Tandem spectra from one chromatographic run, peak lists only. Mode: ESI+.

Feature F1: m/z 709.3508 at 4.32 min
ProductMz: 320.1638 337.1902 691.2842
RA: 435 999 115

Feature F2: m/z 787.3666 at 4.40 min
ProductMz: 317.0649 320.1641 337.1902
RA: 104 395 999

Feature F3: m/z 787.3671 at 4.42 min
ProductMz: 85.0288 317.0645 320.1641 337.1902 389.1863 746.1212 787.3671
RA: 59 314 388 999 34 46 100

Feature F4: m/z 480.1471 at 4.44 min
ProductMz: 248.0523 318.0942 480.1467
RA: 356 288 999

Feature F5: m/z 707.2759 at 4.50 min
ProductMz: 152.0704 159.0915 321.1619 336.1806 351.1331 353.1852 354.1884 355.1919 383.1593 707.2749
RA: 98 53 63 36 55 617 999 589 107 124

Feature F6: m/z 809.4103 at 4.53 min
ProductMz: 317.0663 348.1215 522.2753 527.2356 540.2856 647.3625 749.2815 749.3967 791.3967 809.4195
RA: 109 120 87 141 351 107 131 137 197 999

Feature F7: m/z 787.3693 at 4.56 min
ProductMz: 317.0653 320.1639 337.1900 787.3676
RA: 129 428 999 614

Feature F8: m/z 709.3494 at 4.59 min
ProductMz: 320.1640 337.1570 337.1902 353.1853 354.1881 355.1911 356.1940 391.0335 663.1196
RA: 395 43 999 136 32 62 46 40 36

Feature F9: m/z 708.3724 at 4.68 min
ProductMz: 211.0961 353.1849 354.1884 355.1915 356.1946 444.1974 476.2255 514.2408 528.2587 546.2668
RA: 127 419 999 916 422 127 260 162 96 247

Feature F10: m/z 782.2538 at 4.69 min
ProductMz: 343.1717 373.1825 373.6845 403.1930 403.6945 549.1564 550.1603 588.1754 620.2019 782.2539
RA: 46 338 38 999 112 41 81 36 69 619

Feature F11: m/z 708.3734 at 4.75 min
ProductMz: 326.6615 335.1741 353.1851 354.1884 355.1912 356.1938 444.1977 476.2256 514.2409 546.2673
RA: 132 109 428 978 999 406 119 282 125 214

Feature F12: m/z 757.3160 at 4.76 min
ProductMz: 237.1018 250.1094 262.1072 291.1484 294.1328 309.1594 319.1434 337.1540 369.1799 757.3162
RA: 98 143 72 58 66 66 143 999 84 176

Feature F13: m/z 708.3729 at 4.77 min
ProductMz: 211.0958 326.6614 353.1850 354.1883 355.1910 356.1938 444.1993 476.2256 514.2408 546.2679
RA: 104 134 441 999 955 420 113 221 142 205

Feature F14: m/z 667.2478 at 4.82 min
ProductMz: 170.0597 206.0810 230.0806 276.1219 404.1346 435.1537 436.1592 438.1747 505.1949 667.2425
RA: 56 23 185 32 19 158 9 136 104 999

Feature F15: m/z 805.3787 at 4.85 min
ProductMz: 260.1284 478.2357 527.2376 536.2530 669.3029 701.3318 745.3694 761.3643 773.3531 805.3787
RA: 34 19 466 32 21 34 28 27 191 999

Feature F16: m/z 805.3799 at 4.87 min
ProductMz: 87.9401 137.0372 198.9659 200.2269 287.0526 471.2173 527.2371 745.3526 773.3530 805.3793
RA: 27 24 29 30 35 39 185 46 524 999

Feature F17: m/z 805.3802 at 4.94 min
ProductMz: 389.3404 527.2405 747.5894 773.3511 805.3785
RA: 60 69 121 657 999

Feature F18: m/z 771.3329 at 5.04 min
ProductMz: 236.0937 237.1024 250.1096 262.1076 294.1324 309.1580 319.1452 337.1539 369.1800 771.3295
RA: 53 83 158 65 73 78 134 999 121 173

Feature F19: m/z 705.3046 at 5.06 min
ProductMz: 165.0545 204.1017 413.2039 436.1967 445.2100 450.3795 473.2096 645.3003 670.4446 705.3003
RA: 51 196 53 85 65 49 375 89 50 999

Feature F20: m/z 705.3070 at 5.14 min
ProductMz: 204.1020 228.1006 291.1481 351.1697 353.1832 367.1647 436.1943 473.2054 645.3010 705.3024
RA: 226 72 67 277 65 754 77 394 79 999

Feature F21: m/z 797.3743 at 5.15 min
ProductMz: 124.0751 126.0913 208.0973 214.0861 216.1019 295.1428 321.1593 322.1679 339.1696 399.1884
RA: 95 111 281 764 92 120 122 160 999 403

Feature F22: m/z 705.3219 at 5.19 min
ProductMz: 204.1014 363.1701 365.3096 413.2048 423.1922 436.1948 441.1795 473.2057 572.2499 645.2977
RA: 999 123 103 191 151 376 123 514 100 442

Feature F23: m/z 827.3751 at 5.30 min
ProductMz: 137.0594 161.0590 175.0749 187.0745 279.1013 291.1003 311.1272 323.1265 341.1374 503.1935
RA: 848 169 271 76 130 95 999 545 98 82

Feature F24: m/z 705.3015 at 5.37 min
ProductMz: 144.0805 168.0805 189.1017 228.1012 336.1822 353.1849 473.2074 478.2049 705.2992
RA: 137 31 36 212 54 999 126 31 924

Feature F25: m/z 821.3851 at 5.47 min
ProductMz: 161.0596 165.0545 310.1430 515.2161 553.2312 585.2592 589.2894 659.3315 747.3094 821.3845
RA: 108 101 999 135 115 175 171 159 190 355

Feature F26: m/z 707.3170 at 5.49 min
ProductMz: 165.0542 228.1008 331.1801 339.1686 443.1947 475.2150 513.2363 545.2686 675.2874 707.3118
RA: 235 107 365 106 147 90 150 143 531 999

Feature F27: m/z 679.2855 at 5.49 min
ProductMz: 240.1016 445.2133 447.1900 457.2099 467.1964 485.2061 517.2310 588.2858 605.3104 647.2560
RA: 149 110 471 39 181 999 200 98 140 116

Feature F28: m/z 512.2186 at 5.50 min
ProductMz: 117.0700 247.1224 326.6613 327.1628 335.1744 335.6771 436.2012 476.2315 480.1904 512.2199
RA: 60 999 886 149 262 39 58 49 47 609

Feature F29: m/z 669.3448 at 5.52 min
ProductMz: 229.0972 248.2274 365.1807 516.2264 548.2555 548.3325 624.0837 637.3161 647.5711 669.3419
RA: 32 32 31 147 205 38 28 93 27 999

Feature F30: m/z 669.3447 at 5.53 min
ProductMz: 120.0810 222.2623 229.0962 246.1340 454.1699 509.2527 516.2291 548.2529 637.3152 669.3429
RA: 41 37 39 36 46 43 123 198 114 999

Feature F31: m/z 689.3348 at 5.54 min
ProductMz: 144.0809 251.1165 269.1275 271.1080 293.1277 353.1498 404.1847 500.1923 672.3015 689.3352
RA: 125 596 156 128 165 248 172 269 204 999

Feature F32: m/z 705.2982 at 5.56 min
ProductMz: 120.0807 228.1002 251.1164 267.1121 309.1227 404.1847 441.1798 473.2061 687.3200 705.3036
RA: 54 41 39 335 82 44 48 411 66 999

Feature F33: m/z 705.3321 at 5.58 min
ProductMz: 165.0545 251.1182 267.1123 285.1230 309.1237 404.1841 473.2060 487.1964 638.2627 687.3130
RA: 144 193 999 147 156 159 796 152 133 347

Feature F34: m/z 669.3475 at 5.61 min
ProductMz: 229.0965 427.2407 436.2092 437.2149 454.2491 511.2605 516.2302 548.2558 637.3152 669.3407
RA: 186 66 108 242 180 75 48 89 312 999

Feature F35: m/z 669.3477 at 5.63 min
ProductMz: 177.0548 229.0964 301.1357 437.2122 454.2483 516.2284 548.2542 563.9447 637.3172 669.3417
RA: 69 84 67 67 89 128 221 61 190 999

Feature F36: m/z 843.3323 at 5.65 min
ProductMz: 144.0806 248.1430 276.1372 304.1322 336.1586 843.3326
RA: 180 65 112 131 999 115

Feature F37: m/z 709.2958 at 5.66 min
ProductMz: 170.0600 206.0801 216.0651 272.1273 276.1227 438.1751 446.1819 477.2009 547.2440 709.2937
RA: 156 81 512 625 148 376 75 485 215 999

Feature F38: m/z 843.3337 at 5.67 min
ProductMz: 144.0805 248.1454 276.1376 295.1052 304.1322 336.1585 558.2980 558.3809 747.4882 843.3305
RA: 159 69 65 53 132 999 70 65 139 75

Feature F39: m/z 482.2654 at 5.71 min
ProductMz: 144.0804 242.1015 261.1345 298.1635 353.1831 365.6847 366.1874 395.6975 408.1924 482.2620
RA: 67 52 94 61 51 78 62 65 253 999

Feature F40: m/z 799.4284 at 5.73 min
ProductMz: 181.0884 188.1074 240.0770 240.1013 269.1285 397.2114 457.2322 529.0802 725.3576 799.4258
RA: 154 51 59 999 206 133 484 44 58 59

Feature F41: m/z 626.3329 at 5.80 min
ProductMz: 152.9913 165.0540 238.1586 247.1216 362.2121 394.2352 420.2165 464.2781 549.7213 626.3317
RA: 39 81 999 47 165 100 77 146 39 919

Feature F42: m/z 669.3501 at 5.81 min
ProductMz: 165.0544 229.0966 325.2474 329.1642 475.2840 507.3063 516.2283 548.2545 637.3140 669.3431
RA: 82 80 102 146 86 263 160 202 135 999

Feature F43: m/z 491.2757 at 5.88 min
ProductMz: 58.9084 184.0904 241.9716 307.2024 364.1735 377.2226 413.2438 431.2528 473.2645 491.2739
RA: 40 44 49 58 93 60 148 154 354 999

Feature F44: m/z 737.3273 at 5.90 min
ProductMz: 309.1590 337.1525 341.1479 351.1707 369.1798 411.1920 527.7116 677.3078 705.3013 737.3271
RA: 214 117 53 68 999 47 45 66 64 393

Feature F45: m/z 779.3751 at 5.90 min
ProductMz: 349.1892 366.2048 473.2062 475.2217 511.2220 543.2482 545.2607 705.3010 707.3138 779.3751
RA: 475 78 289 389 124 140 63 999 420 360

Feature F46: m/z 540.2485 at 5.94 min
ProductMz: 275.1537 291.1479 349.1539 464.2327 496.2586 508.2211 540.2478
RA: 999 177 163 129 39 61 658

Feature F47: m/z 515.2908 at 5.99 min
ProductMz: 228.1015 389.1851 415.2003 515.2889
RA: 39 999 111 132

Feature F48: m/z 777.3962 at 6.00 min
ProductMz: 216.1014 328.1315 360.1579 377.1824 492.2083 522.2119 539.2405 613.3123 686.2975 777.3983
RA: 71 87 203 78 109 742 241 308 192 999

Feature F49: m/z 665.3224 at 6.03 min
ProductMz: 137.0595 161.0592 175.0752 187.0752 251.1075 279.1014 291.1004 311.1274 323.1271 341.1357
RA: 999 160 346 126 100 252 82 921 253 145

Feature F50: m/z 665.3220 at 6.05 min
ProductMz: 137.0596 161.0597 175.0749 187.0755 251.1067 279.1015 311.1271 323.1275 323.1738 341.1379
RA: 999 140 406 103 105 241 766 262 59 200

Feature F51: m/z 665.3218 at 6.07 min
ProductMz: 137.0596 161.0594 175.0751 187.0750 199.0752 251.1061 279.1011 311.1272 323.1272 341.1367
RA: 999 202 351 127 81 82 252 963 219 177

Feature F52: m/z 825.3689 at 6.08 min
ProductMz: 272.1277 470.2419 481.2317 528.2458 541.2535 670.3112 749.3525 792.3774 808.3638 825.3678
RA: 248 62 387 194 999 57 84 55 98 266

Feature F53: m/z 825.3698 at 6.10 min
ProductMz: 272.1279 470.2392 481.2335 528.2454 541.2535 670.3143 749.3544 792.3760 808.3657 825.3785
RA: 275 60 406 192 999 62 56 89 60 219

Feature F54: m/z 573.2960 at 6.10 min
ProductMz: 139.0390 228.1010 355.2010 415.1611 445.2122 447.1909 473.2801 499.2198 541.2695 573.2933
RA: 67 35 72 79 173 999 37 43 149 158

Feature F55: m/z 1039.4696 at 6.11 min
ProductMz: 269.0701 293.2245 349.1914 429.2153 443.1939 577.2211 686.0958 789.3513 807.3773 1039.4666
RA: 46 38 76 384 75 44 46 43 172 999

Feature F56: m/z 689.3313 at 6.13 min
ProductMz: 251.1175 321.1600 349.1913 389.2199 405.2166 407.1958 536.2532 639.2980 671.3238 689.3270
RA: 999 94 65 103 150 190 52 85 114 227

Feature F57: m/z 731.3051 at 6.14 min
ProductMz: 82.9103 176.0704 313.1174 349.1524 395.1787 419.1959 463.4868 638.2815 697.2439 731.3038
RA: 38 77 128 69 59 999 41 50 45 666

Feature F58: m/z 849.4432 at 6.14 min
ProductMz: 188.1069 259.1224 287.1182 319.1432 397.2112 457.2321 506.2425 580.3156 656.2961 849.4403
RA: 97 467 108 541 231 999 178 147 151 410

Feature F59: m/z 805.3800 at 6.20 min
ProductMz: 222.1120 237.1378 260.1276 263.1177 265.1339 317.1287 476.2311 536.2529 745.3585 805.3779
RA: 152 193 103 84 303 98 157 561 244 999

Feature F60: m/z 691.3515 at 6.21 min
ProductMz: 95.1286 335.1378 387.1680 404.1866 419.1949 421.2101 691.3481
RA: 58 221 152 148 351 298 999

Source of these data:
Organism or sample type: Catharanthus roseus
MS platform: Orbitrap Fusion
Material: stem
Setting: botanical garden, adult live plants
Study: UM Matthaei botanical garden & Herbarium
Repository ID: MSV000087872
